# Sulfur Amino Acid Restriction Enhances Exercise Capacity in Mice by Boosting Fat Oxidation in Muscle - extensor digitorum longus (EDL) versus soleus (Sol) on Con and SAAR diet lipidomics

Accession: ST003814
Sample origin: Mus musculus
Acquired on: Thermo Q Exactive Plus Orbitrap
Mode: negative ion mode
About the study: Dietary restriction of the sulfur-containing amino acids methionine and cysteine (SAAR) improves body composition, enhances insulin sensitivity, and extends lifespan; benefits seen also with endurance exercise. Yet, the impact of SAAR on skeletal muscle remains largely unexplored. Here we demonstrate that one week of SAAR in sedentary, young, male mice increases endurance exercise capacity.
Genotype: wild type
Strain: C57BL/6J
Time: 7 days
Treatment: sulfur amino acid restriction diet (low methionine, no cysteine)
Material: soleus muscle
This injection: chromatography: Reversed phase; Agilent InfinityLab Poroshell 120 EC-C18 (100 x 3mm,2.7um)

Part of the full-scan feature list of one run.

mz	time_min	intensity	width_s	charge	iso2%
232.976	5.57	1.5e6	28	-	-
257.819	5.66	1.5e6	35	-	-
509.261	5.68	1.6e6	21	1	-
255.822	5.68	1.5e6	35	-	-
505.266	5.68	1.3e6	56	1	-
435.224	5.71	1.4e6	31	1	-
477.234	6.01	8.1e6	20	1	4
215.129	6.01	1.6e6	17	-	-
521.261	6.06	1.4e6	48	1	-
242.176	6.08	7.1e6	14	1	-
475.255	6.08	1.6e6	33	1	-
447.224	6.13	2.3e6	21	1	-
655.319	6.15	1.5e7	17	1	9
729.356	6.15	7.9e6	17	1	11
313.145	6.15	5.8e6	12	1	-
581.282	6.17	2.5e7	15	1	7
803.392	6.17	3.2e6	17	1	13
765.332	6.17	1.4e6	14	1	40
567.266	6.22	9.8e6	15	1	9
617.259	6.22	5.7e6	14	1	34
691.295	6.22	3.2e6	15	1	36
718.314	6.22	1.8e6	14	1	-
644.278	6.24	3.5e6	14	1	-
507.245	6.27	1.3e7	15	1	4
543.222	6.27	4.7e6	15	1	31
297.171	6.27	3.1e6	14	1	-
640.327	6.27	2.4e6	22	-	-
329.176	6.29	1.0e7	11	1	-
449.203	6.29	4.7e6	17	1	-
713.361	6.29	4.5e6	18	1	11
570.241	6.29	3.2e6	14	1	-
787.397	6.29	2.1e6	18	1	13
299.187	6.31	3.6e6	12	1	-
213.150	6.34	3.0e7	13	1	-
565.287	6.34	8.0e6	28	1	-
639.324	6.34	6.9e6	22	-	-
601.264	6.34	2.0e6	22	1	32
628.283	6.34	1.4e6	24	1	-
373.187	6.36	2.7e6	17	1	-
675.301	6.36	1.8e6	18	1	42
461.204	6.38	1.5e6	21	1	-
493.229	6.40	3.4e7	13	1	5
469.185	6.40	3.1e6	13	1	32
491.250	6.43	4.2e6	22	1	-
623.329	6.43	2.8e6	46	1	11
551.271	6.43	2.8e6	18	1	-
697.366	6.43	2.0e6	28	1	-
527.227	6.43	1.8e6	17	1	29
345.171	6.45	6.4e6	11	1	-
229.145	6.45	2.1e6	14	1	-
269.140	6.45	1.7e6	15	-	-
535.276	6.45	1.5e6	64	1	-
547.276	6.45	1.3e6	61	-	-
209.155	6.50	7.8e6	13	1	-
253.145	6.50	3.8e6	13	1	-
271.192	6.50	1.7e6	20	1	-
843.424	6.52	1.6e6	18	1	-
215.165	6.54	1.7e6	13	1	-
549.292	6.57	3.0e6	54	1	-
769.388	6.57	2.4e6	18	1	-
313.202	6.57	1.3e6	18	-	-
533.261	6.59	1.3e6	71	1	-
227.166	6.61	8.5e6	13	1	-
281.176	6.61	2.3e6	15	1	-
753.392	6.64	1.4e6	33	1	-
591.303	6.64	1.3e6	70	1	-
325.166	6.64	1.3e6	35	1	24
477.235	6.66	4.1e6	13	1	-
307.156	6.66	2.8e6	17	1	-
695.351	6.66	2.6e6	20	1	-
269.176	6.66	2.2e6	31	1	-
327.218	6.66	1.5e6	45	-	-
681.335	6.73	1.9e6	18	1	17
349.202	6.73	1.9e6	52	-	-
623.293	6.73	1.6e6	24	1	-
243.160	6.75	6.3e6	11	1	-
679.356	6.75	1.4e6	46	1	-
283.192	6.78	8.2e6	13	1	-
369.192	6.78	2.7e6	10	1	-
477.250	6.78	1.3e6	28	1	-
621.313	6.80	1.7e6	53	1	-
301.202	6.80	1.3e6	24	1	-
321.207	6.82	3.3e6	11	1	-
225.150	6.82	2.3e6	14	1	-
277.181	6.82	1.5e6	11	1	-
229.181	6.82	1.4e6	14	1	-
223.029	6.82	1.4e6	13	-	-
311.150	6.82	1.4e6	22	1	-
309.171	6.85	1.9e7	13	1	2
271.134	6.87	4.8e6	10	1	-
359.187	6.89	4.2e6	10	1	-
351.218	6.89	2.5e6	17	1	-
241.145	6.89	1.4e6	31	1	-
223.134	6.92	5.0e6	10	1	-
339.182	6.92	4.7e6	10	1	-
267.197	6.92	4.5e6	10	1	-
353.234	6.92	1.4e6	18	1	-
607.298	6.94	3.3e6	15	1	-
297.207	6.94	2.1e6	15	1	-
211.134	6.96	3.9e6	11	1	-
251.165	6.96	2.2e6	10	1	-
241.181	6.99	4.2e6	28	1	-
257.176	6.99	2.6e6	17	1	-
525.250	6.99	1.9e6	18	1	-
207.139	7.01	6.1e6	10	1	-
209.155	7.01	2.8e6	11	1	-
239.129	7.03	2.9e7	10	1	1
219.103	7.03	7.2e6	10	1	-
341.234	7.03	4.2e6	13	1	-
353.197	7.03	2.6e6	11	1	-
416.022	7.03	2.4e6	22	1	-
293.176	7.12	1.9e7	18	1	2
253.181	7.12	3.3e6	12	1	-
401.302	7.12	2.1e6	10	1	-
243.197	7.12	1.4e6	18	1	-
335.223	7.15	4.2e7	10	1	3
263.166	7.15	4.9e6	11	1	-
311.223	7.15	4.3e6	40	1	-
236.106	7.15	4.2e6	15	1	-
299.166	7.15	3.6e6	8	1	-
221.155	7.15	2.9e6	14	1	-
225.186	7.15	2.6e6	10	1	-
371.199	7.15	2.5e6	10	1	34
295.155	7.15	2.4e6	10	1	-
395.244	7.15	2.0e6	10	1	-
355.249	7.15	1.7e6	11	1	-
417.226	7.15	1.3e6	12	1	-
496.065	7.15	1.3e6	12	1	87
265.148	7.17	1.1e8	10	1	5
315.197	7.17	4.7e6	10	1	-
255.197	7.19	3.9e7	10	1	1
297.153	7.19	2.8e7	11	1	4
313.239	7.19	3.4e6	22	1	-
291.160	7.19	1.4e6	15	1	-
341.176	7.22	1.5e6	10	1	-
285.150	7.24	3.2e6	8	1	-
327.197	7.24	2.2e6	8	1	-
257.212	7.24	2.1e6	14	1	-
271.192	7.24	2.0e6	15	1	-
327.254	7.24	2.0e6	11	1	-
323.223	7.24	1.8e6	19	1	-
333.207	7.29	5.3e6	40	1	-
329.213	7.29	2.8e6	10	1	-
313.181	7.29	2.7e6	10	1	-
387.158	7.31	5.4e6	8	1	29
255.080	7.31	4.1e6	10	1	29
251.202	7.33	1.4e6	10	1	-
369.265	7.33	1.4e6	22	1	-
285.207	7.36	4.9e6	15	1	4
279.164	7.36	1.7e6	21	1	-
343.249	7.36	1.3e6	19	1	-
337.239	7.38	8.8e6	18	1	3
325.239	7.38	6.0e6	11	1	3
353.201	7.38	2.4e6	11	1	-
273.090	7.38	2.0e6	8	1	32
311.169	7.40	2.0e7	21	1	5
249.150	7.40	1.1e7	10	1	-
397.227	7.40	1.3e6	11	1	-
421.227	7.43	1.7e7	17	1	3
331.192	7.43	3.6e6	24	1	-
227.202	7.45	3.2e6	10	1	-
319.228	7.47	5.6e6	10	1	2
401.187	7.50	4.4e6	11	1	4
299.223	7.50	2.1e6	13	1	-
339.254	7.52	1.5e6	15	1	-
383.281	7.57	4.0e6	11	1	-
267.197	7.57	2.2e6	11	1	-
343.228	7.57	1.4e6	10	1	-
275.165	7.59	3.3e6	10	1	-
293.179	7.61	9.5e6	8	1	4
253.218	7.61	7.1e6	8	1	-
283.228	7.61	4.0e6	13	1	-
355.286	7.61	2.6e6	19	1	-
371.200	7.61	2.0e6	10	1	28
456.333	7.61	1.6e6	8	1	-
325.185	7.63	3.9e7	11	1	4
271.228	7.63	6.7e6	31	1	2
270.208	7.66	4.9e6	10	1	-
353.270	7.66	1.7e6	22	1	-
315.197	7.68	7.7e6	19	1	-
301.181	7.70	2.8e6	11	1	-
388.156	7.73	4.5e6	11	1	-
295.228	7.73	2.8e6	15	1	-
323.187	7.73	1.3e6	10	1	-
233.155	7.77	1.2e8	8	1	1
313.181	7.80	9.4e7	8	1	2
247.170	7.80	1.3e7	8	1	1
474.022	7.80	1.7e6	8	1	88
369.301	7.80	1.4e6	11	1	-
297.244	7.82	3.4e7	10	1	2
277.181	7.82	9.1e6	10	1	2
275.165	7.82	7.6e6	14	1	-
395.184	7.82	3.0e6	8	1	-
279.233	7.84	7.4e6	10	1	3
482.349	7.84	2.6e6	10	1	-
299.259	7.84	1.8e6	11	-	-
411.312	7.84	1.4e6	18	1	-
345.207	7.87	1.7e7	8	1	3
339.200	7.89	1.2e7	15	1	5
327.197	7.89	3.7e6	10	1	-
249.150	7.91	2.3e6	10	1	-
327.254	7.94	6.8e6	10	1	3
269.212	7.96	1.5e7	54	1	-
367.285	7.96	5.1e6	11	1	3
311.260	7.98	7.3e6	10	1	2
273.135	7.98	2.6e6	8	1	7
455.338	8.01	1.3e6	14	1	-
313.275	8.01	1.3e6	11	1	-
255.233	8.03	1.3e7	10	1	1
626.347	8.03	8.3e6	11	1	8
458.349	8.03	3.4e6	8	1	5
602.347	8.03	2.2e6	15	1	-
317.212	8.08	1.2e7	11	1	3
341.270	8.08	3.4e6	10	1	-
425.328	8.10	2.5e6	13	1	-
578.347	8.12	8.3e6	17	1	6
521.363	8.14	2.8e7	10	1	4
524.278	8.14	6.8e6	8	1	6
305.212	8.14	1.8e6	42	1	-
327.197	8.19	3.2e6	10	1	-
397.332	8.19	1.8e6	10	1	-
281.249	8.24	1.2e7	10	1	2
484.364	8.24	4.5e6	10	1	5
685.396	8.24	2.0e6	11	1	-
309.244	8.26	1.7e6	10	1	-
221.155	8.28	3.5e7	8	1	1
257.155	8.28	2.4e7	10	1	2
299.259	8.28	1.0e7	31	1	2
331.192	8.28	6.1e6	10	1	2
325.275	8.28	2.5e6	15	1	-
250.145	8.33	1.7e7	8	1	1
315.254	8.33	3.1e6	21	1	-
554.347	8.38	6.6e7	10	1	6
480.310	8.38	3.2e6	10	1	-
636.350	8.38	2.4e6	10	1	-
307.228	8.38	1.9e6	11	1	-
473.283	8.40	8.9e6	14	1	5
329.176	8.45	6.1e6	10	1	3
337.275	8.45	1.8e6	14	1	-
489.260	8.47	2.0e6	15	1	-
249.150	8.49	4.0e6	11	1	-
452.279	8.49	3.2e6	8	1	4
345.207	8.52	1.5e6	10	1	-
339.291	8.54	2.5e7	10	1	3
580.362	8.56	9.7e6	10	1	6
297.244	8.59	2.6e7	49	1	2
369.301	8.61	5.8e6	10	1	3
321.244	8.61	2.8e6	11	1	-
409.333	8.66	2.7e6	13	1	-
353.306	8.73	4.2e6	10	1	3
213.186	8.75	4.7e6	13	1	-
319.228	8.77	1.5e7	11	1	3
271.171	8.77	1.1e7	8	1	2
383.317	8.77	1.8e6	11	1	-
283.265	8.80	3.5e6	11	1	-
269.213	8.82	1.0e7	10	1	1
377.234	8.82	3.3e6	8	1	-
436.284	8.89	1.6e6	10	1	-
504.266	8.91	2.2e6	10	1	7
271.228	9.06	4.5e6	10	1	-
315.197	9.06	1.9e6	10	1	-
367.322	9.06	1.4e6	16	1	-
239.202	9.08	1.3e6	13	1	-
317.212	9.15	1.6e6	10	1	-
582.378	9.20	4.8e7	10	1	7
664.381	9.20	2.1e6	10	1	-
508.341	9.20	1.9e6	10	1	-
213.186	9.27	4.4e6	10	1	-
297.186	9.31	1.9e7	10	1	2
325.275	9.31	1.3e6	39	1	-
381.338	9.36	1.6e7	10	1	3
480.310	9.36	6.2e6	10	1	5
751.577	9.36	1.5e6	11	1	35
778.596	9.36	1.3e6	15	1	16
411.348	9.38	3.5e6	14	1	-
275.202	9.43	1.6e6	8	1	-
285.186	9.48	6.2e6	8	1	-
255.176	9.48	3.2e6	8	1	-
451.379	9.48	2.2e6	13	1	-
317.212	9.48	1.7e6	20	1	-
367.189	9.48	1.6e6	10	1	-
655.421	9.50	4.7e6	10	1	12
237.165	9.50	1.3e6	8	1	-
691.399	9.52	2.9e6	8	1	39
718.417	9.52	1.7e6	8	1	-
607.377	9.52	1.6e6	8	1	-
955.629	9.52	1.3e6	7	1	25
299.202	9.55	5.8e8	10	1	2
621.393	9.55	2.6e7	7	1	10
599.410	9.55	8.5e6	7	1	9
241.217	9.55	6.0e6	13	1	-
357.160	9.55	3.3e6	10	1	32
384.179	9.55	2.5e6	8	1	-
943.583	9.55	2.0e6	7	1	30
460.043	9.55	1.5e6	10	1	78
724.275	9.55	1.4e6	7	1	58
311.202	9.57	3.6e7	10	1	-
381.205	9.57	1.7e7	10	1	4
633.393	9.57	3.2e6	8	1	-
395.189	9.57	2.7e6	10	1	13
395.353	9.59	3.9e6	10	1	-
425.364	9.59	2.1e6	10	1	-
635.408	9.66	8.2e6	7	1	-
613.427	9.66	3.3e6	7	1	-
371.176	9.69	2.1e6	10	1	34
398.195	9.69	1.3e6	8	1	-
313.217	9.71	4.0e8	19	1	3
649.424	9.71	1.8e7	8	1	10
395.220	9.71	1.1e7	19	-	-
627.442	9.71	9.6e6	8	1	12
409.205	9.71	2.1e6	19	1	-
297.244	9.76	1.8e7	10	1	2
643.494	9.76	1.8e6	7	1	-
541.426	9.78	1.6e6	7	1	-
227.202	9.80	7.5e7	8	1	1
309.205	9.80	1.7e6	8	1	-
464.314	9.82	1.4e6	10	1	-
255.233	9.85	6.3e6	14	1	2
396.223	9.87	2.9e6	19	-	-
637.424	9.89	5.7e6	13	1	10
313.042	9.89	3.1e6	21	-	-
325.217	9.92	3.2e6	24	1	-
615.442	9.92	1.9e6	11	1	10
277.217	9.94	5.4e6	13	1	1
742.632	9.99	1.9e7	8	1	12
715.613	9.99	1.7e7	8	1	33
625.424	9.99	4.2e6	14	1	10
603.442	9.99	2.8e6	10	1	9
739.657	10.01	1.8e7	10	1	13
981.860	10.01	2.7e6	10	1	29
839.619	10.01	2.4e6	14	1	-
299.259	10.03	6.9e6	10	1	-
301.051	10.03	1.6e6	22	-	-
301.217	10.08	1.8e8	22	1	3
759.626	10.08	7.2e7	12	1	14
253.217	10.08	2.0e7	12	1	1
383.220	10.08	6.4e6	24	1	4
745.610	10.08	1.3e6	15	1	17
762.600	10.10	4.9e7	14	1	13
735.582	10.10	4.2e7	12	1	36
859.587	10.10	6.3e6	14	1	23
610.409	10.17	1.3e6	10	1	9
372.291	10.19	1.5e6	8	1	-
269.249	10.22	1.6e6	34	1	-
281.249	10.22	1.4e6	13	1	-
423.385	10.31	1.2e7	10	1	4
453.395	10.31	2.3e6	10	1	5
241.217	10.33	2.9e7	10	1	1
327.233	10.45	4.4e7	8	1	3
409.236	10.45	1.4e6	8	1	-
279.233	10.48	5.8e7	10	1	2
361.236	10.48	1.4e6	10	1	-
349.158	10.48	1.3e6	8	1	-
661.470	10.55	1.4e6	7	1	12
242.176	10.55	1.3e6	11	1	-
437.400	10.57	1.7e6	11	1	-
315.233	10.57	1.4e6	24	1	-
381.229	10.59	2.3e7	10	1	5
441.250	10.59	1.6e7	10	1	5
417.206	10.59	5.7e6	10	1	36
763.466	10.59	2.1e6	7	1	28
685.470	10.64	7.1e6	11	1	16
395.244	10.64	1.9e6	15	1	-
449.255	10.64	1.7e6	10	1	5
341.270	10.64	1.3e6	13	1	-
267.233	10.71	1.6e6	18	1	-
283.264	10.73	8.6e6	14	1	2
303.233	10.75	1.5e8	15	1	2
329.249	10.75	9.4e6	10	1	3
385.236	10.75	7.7e6	14	1	3
629.456	10.75	2.7e6	8	1	9
661.542	10.80	1.5e6	7	1	-
417.322	10.82	2.0e6	8	1	-
559.473	10.85	5.2e6	8	1	9
581.455	10.85	2.0e6	10	1	-
613.541	10.85	1.6e6	7	1	-
255.233	10.89	1.3e9	11	1	1
511.473	10.89	2.6e7	8	1	7
955.844	10.89	6.9e6	12	1	26
311.169	10.89	5.1e6	7	1	-
305.248	10.89	4.4e6	11	1	-
325.184	10.89	4.4e6	8	1	-
421.226	10.89	3.6e6	10	1	11
265.148	10.89	3.4e6	10	1	-
339.200	10.89	2.9e6	8	1	-
297.153	10.89	2.8e6	7	1	-
420.068	10.89	2.4e6	11	1	15
615.458	10.89	2.0e6	12	1	16
337.236	10.92	2.1e7	12	1	2
416.074	10.92	8.2e6	11	1	97
533.455	10.92	6.0e6	11	1	6
419.239	10.92	1.8e6	12	1	-
219.891	10.92	1.4e6	11	-	-
293.176	10.92	1.3e6	21	-	-
945.573	10.96	2.1e6	8	1	-
896.566	11.01	1.6e6	15	1	-
297.280	11.03	6.5e6	17	1	2
267.233	11.08	2.6e6	10	1	-
341.270	11.10	1.8e6	10	1	-
281.249	11.17	8.5e7	10	1	2
